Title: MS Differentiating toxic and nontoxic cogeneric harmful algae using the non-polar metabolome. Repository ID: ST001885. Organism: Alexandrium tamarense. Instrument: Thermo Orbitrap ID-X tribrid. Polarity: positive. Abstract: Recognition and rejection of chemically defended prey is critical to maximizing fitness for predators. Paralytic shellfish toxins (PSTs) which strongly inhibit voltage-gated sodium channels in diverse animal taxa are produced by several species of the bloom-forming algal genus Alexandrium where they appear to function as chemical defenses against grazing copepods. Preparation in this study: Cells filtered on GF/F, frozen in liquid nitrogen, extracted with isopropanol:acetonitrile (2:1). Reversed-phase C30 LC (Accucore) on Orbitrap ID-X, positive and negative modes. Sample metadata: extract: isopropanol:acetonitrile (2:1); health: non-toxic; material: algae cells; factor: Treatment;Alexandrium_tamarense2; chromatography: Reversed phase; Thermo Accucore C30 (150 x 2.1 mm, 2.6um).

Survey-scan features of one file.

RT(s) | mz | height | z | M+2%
198 | 173.448 | 9.7e5 | - | -
198 | 653.441 | 8.9e5 | 1 | -
199 | 698.499 | 3.0e6 | 1 | 8
199 | 1425.006 | 2.2e6 | 1 | 50
199 | 589.425 | 1.4e6 | - | -
199 | 1400.982 | 1.3e6 | 1 | 43
199 | 754.562 | 1.3e6 | 1 | -
199 | 333.242 | 1.3e6 | 1 | -
199 | 620.510 | 1.3e6 | - | -
199 | 808.524 | 1.1e6 | 1 | -
199 | 590.429 | 1.0e6 | - | -
199 | 607.436 | 3.0e6 | 1 | -
199 | 740.546 | 2.9e6 | 1 | 19
199 | 845.517 | 2.4e6 | 1 | 11
199 | 600.462 | 9.2e5 | 1 | -
199 | 642.521 | 6.3e5 | - | -
200 | 716.567 | 3.5e6 | 1 | 13
200 | 804.599 | 1.3e6 | 1 | -
200 | 1235.846 | 1.2e6 | 1 | -
200 | 642.473 | 1.2e6 | - | -
200 | 636.520 | 1.1e6 | - | -
200 | 664.515 | 1.1e6 | - | -
200 | 465.514 | 9.9e5 | - | -
200 | 636.462 | 7.3e5 | 1 | -
200 | 736.513 | 2.7e6 | 1 | 19
200 | 816.598 | 1.8e6 | 1 | -
200 | 762.531 | 1.5e6 | 1 | -
200 | 366.373 | 1.2e6 | - | -
201 | 816.562 | 5.2e6 | 1 | 13
201 | 640.515 | 5.1e6 | 1 | -
201 | 447.347 | 4.3e6 | 1 | 5
201 | 534.452 | 2.2e6 | 1 | -
201 | 740.531 | 1.6e6 | 1 | -
201 | 548.467 | 1.4e6 | 1 | -
201 | 670.504 | 8.0e5 | 1 | -
201 | 436.342 | 6.6e5 | - | -
201 | 492.405 | 3.0e6 | 1 | -
201 | 668.546 | 2.7e6 | 1 | 11
201 | 645.470 | 2.3e6 | 1 | -
201 | 821.517 | 1.2e6 | 1 | -
201 | 684.541 | 1.1e6 | 1 | -
201 | 823.568 | 7.1e5 | 1 | -
202 | 903.667 | 2.9e6 | 1 | 25
202 | 824.646 | 2.0e6 | 1 | 13
202 | 469.329 | 1.0e6 | 1 | -
202 | 928.599 | 6.7e5 | 1 | -
202 | 768.635 | 6.1e5 | 1 | -
202 | 666.530 | 6.0e5 | 1 | -
202 | 584.489 | 5.8e5 | - | -
203 | 590.445 | 2.2e6 | 1 | 6
203 | 712.572 | 1.4e6 | 1 | -
203 | 814.583 | 1.0e6 | 1 | -
203 | 754.619 | 8.0e5 | 1 | -
204 | 843.755 | 4.2e6 | 1 | 19
204 | 812.604 | 8.0e5 | - | -
204 | 534.473 | 7.4e5 | - | -
204 | 811.497 | 6.2e5 | 1 | -
204 | 419.397 | 3.4e6 | 1 | -
204 | 442.473 | 3.0e6 | 1 | -
204 | 815.805 | 2.6e6 | 1 | 15
204 | 470.504 | 1.9e6 | 1 | -
204 | 865.579 | 1.8e6 | - | -
204 | 880.928 | 1.0e6 | 1 | 22
204 | 589.483 | 9.1e5 | 1 | -
204 | 624.520 | 6.6e5 | - | -
205 | 629.475 | 9.8e5 | 1 | -
205 | 1212.213 | 8.6e5 | 1 | 48
205 | 652.551 | 8.2e5 | 1 | -
205 | 798.588 | 2.4e6 | 1 | -
205 | 859.539 | 2.0e6 | 1 | 13
205 | 441.453 | 1.7e6 | 1 | -
205 | 865.737 | 1.1e6 | 1 | -
205 | 748.572 | 1.1e6 | - | -
206 | 863.599 | 8.7e5 | 1 | 19
206 | 698.536 | 6.6e5 | - | -
206 | 536.588 | 6.5e5 | - | -
206 | 726.567 | 6.0e5 | 1 | -
206 | 886.554 | 5.8e5 | 1 | -
206 | 775.591 | 4.3e6 | 1 | 6
206 | 616.461 | 1.7e6 | 1 | 9
206 | 787.693 | 1.0e6 | - | -
206 | 576.483 | 1.0e6 | 1 | -
206 | 1256.736 | 1.0e6 | 1 | 35
206 | 762.565 | 6.2e5 | 1 | 37
207 | 642.473 | 1.2e6 | 1 | -
207 | 670.504 | 1.1e6 | 1 | -
207 | 628.551 | 9.5e5 | 1 | -
207 | 889.511 | 6.1e5 | 1 | -
207 | 749.576 | 5.9e5 | - | -
207 | 799.620 | 5.4e6 | 1 | 17
207 | 780.620 | 2.5e6 | 1 | 15
207 | 631.433 | 2.3e6 | 1 | -
207 | 954.703 | 1.0e6 | 1 | 24
207 | 871.533 | 9.8e5 | 1 | -
207 | 603.460 | 7.0e5 | 1 | -
207 | 1005.859 | 6.2e5 | 1 | 23
207 | 478.389 | 5.8e5 | 1 | -
208 | 866.578 | 5.1e6 | 1 | 16
208 | 853.579 | 2.4e6 | - | -
208 | 650.535 | 1.5e6 | 1 | 16
208 | 760.573 | 1.4e6 | 1 | 15
208 | 698.557 | 1.1e6 | 1 | -
208 | 695.486 | 7.9e5 | 1 | -
208 | 842.578 | 7.7e5 | - | -
208 | 648.520 | 6.4e5 | - | -
209 | 654.509 | 4.8e6 | 1 | 9
209 | 609.451 | 1.9e6 | 1 | -
209 | 780.599 | 7.6e5 | 1 | -
209 | 591.441 | 6.8e5 | 1 | -
209 | 610.504 | 6.6e5 | 1 | -
209 | 718.562 | 3.4e6 | 1 | 11
209 | 605.477 | 1.7e6 | 1 | 11
209 | 744.520 | 1.3e6 | 1 | -
209 | 655.433 | 1.2e6 | 1 | -
210 | 678.509 | 5.0e6 | 1 | 11
210 | 837.584 | 3.3e6 | 1 | 9
210 | 638.478 | 3.3e6 | 1 | 6
210 | 1551.014 | 2.3e6 | 1 | 46
210 | 787.523 | 2.1e6 | 1 | -
210 | 598.504 | 1.8e6 | 1 | 27
210 | 633.451 | 1.4e6 | 1 | -
210 | 581.478 | 1.3e6 | 1 | -
210 | 899.672 | 8.0e5 | 1 | -
210 | 615.441 | 6.7e5 | - | -
210 | 563.467 | 6.3e5 | 1 | -
210 | 877.659 | 6.0e5 | - | -
210 | 1585.067 | 3.1e6 | 1 | 42
210 | 789.479 | 2.8e6 | 1 | 12
210 | 572.467 | 2.0e6 | 1 | 10
210 | 812.555 | 1.4e6 | 1 | -
210 | 1568.041 | 1.3e6 | 1 | 49
210 | 717.549 | 1.3e6 | - | -
210 | 646.504 | 1.1e6 | 1 | -
210 | 876.656 | 6.7e5 | - | -
210 | 523.472 | 6.0e5 | 1 | -
210 | 724.572 | 5.8e5 | 1 | -
211 | 1585.569 | 1.0e6 | 1 | 35
211 | 766.547 | 3.3e6 | 1 | 14
211 | 744.578 | 1.0e6 | 1 | -
211 | 461.363 | 6.3e5 | 1 | -
212 | 716.546 | 4.3e6 | 1 | -
212 | 792.562 | 3.4e6 | 1 | 11
212 | 835.568 | 1.8e6 | 1 | -
212 | 674.536 | 1.7e6 | 1 | -
212 | 812.604 | 1.5e6 | - | -
212 | 313.274 | 6.1e5 | 1 | -
212 | 639.498 | 5.9e5 | 1 | -
212 | 622.504 | 4.7e6 | 1 | -
212 | 702.567 | 9.0e5 | 1 | -
213 | 930.615 | 1.5e6 | 1 | 32
214 | 736.594 | 1.5e6 | 1 | -
215 | 762.528 | 2.3e6 | 1 | -
215 | 173.448 | 2.0e6 | - | -
215 | 842.578 | 1.4e6 | - | -
215 | 1099.639 | 1.2e6 | - | -
215 | 821.270 | 9.0e5 | - | -
216 | 770.593 | 1.6e6 | 1 | -
216 | 956.631 | 1.6e6 | 1 | -
216 | 576.462 | 1.0e6 | - | -
216 | 808.049 | 7.9e5 | - | -
216 | 642.530 | 5.8e5 | - | -
216 | 700.551 | 1.4e6 | - | -
216 | 750.528 | 1.3e6 | 1 | -
216 | 849.583 | 1.1e6 | - | -
216 | 614.478 | 8.4e5 | - | -
216 | 335.258 | 7.0e5 | - | -
216 | 461.363 | 6.1e5 | - | -
217 | 631.433 | 2.4e6 | 1 | -
217 | 654.509 | 1.7e6 | 1 | -
217 | 609.451 | 1.1e6 | - | -
217 | 423.431 | 6.2e5 | - | -
218 | 531.408 | 4.7e6 | 1 | -
218 | 604.461 | 1.8e6 | 1 | -
218 | 632.528 | 1.3e6 | - | -
218 | 691.534 | 1.2e6 | - | -
218 | 672.520 | 9.5e5 | 1 | -
218 | 655.493 | 8.0e5 | - | -
218 | 591.441 | 6.5e5 | - | -
219 | 747.502 | 2.4e6 | 1 | -
219 | 576.466 | 1.6e6 | 1 | -
219 | 1495.085 | 1.4e6 | 1 | 67
219 | 774.550 | 1.3e6 | - | -
219 | 889.576 | 1.1e6 | 1 | -
219 | 610.504 | 8.1e5 | 1 | -
219 | 553.390 | 7.5e5 | 1 | -
219 | 940.514 | 7.5e5 | - | -
219 | 770.578 | 7.0e5 | - | -
219 | 602.478 | 6.8e5 | - | -
219 | 744.578 | 6.5e5 | - | -
219 | 748.549 | 1.9e6 | 1 | 36
219 | 698.499 | 1.5e6 | 1 | -
219 | 758.614 | 1.1e6 | - | -
219 | 939.512 | 7.6e5 | - | -
220 | 966.682 | 3.2e6 | 1 | 21
220 | 635.467 | 1.7e6 | 1 | 13
220 | 618.513 | 1.3e6 | 1 | -
220 | 798.567 | 6.7e5 | 1 | -
220 | 698.536 | 6.3e5 | - | -
220 | 617.456 | 6.2e5 | 1 | -
220 | 638.536 | 6.1e5 | 1 | -
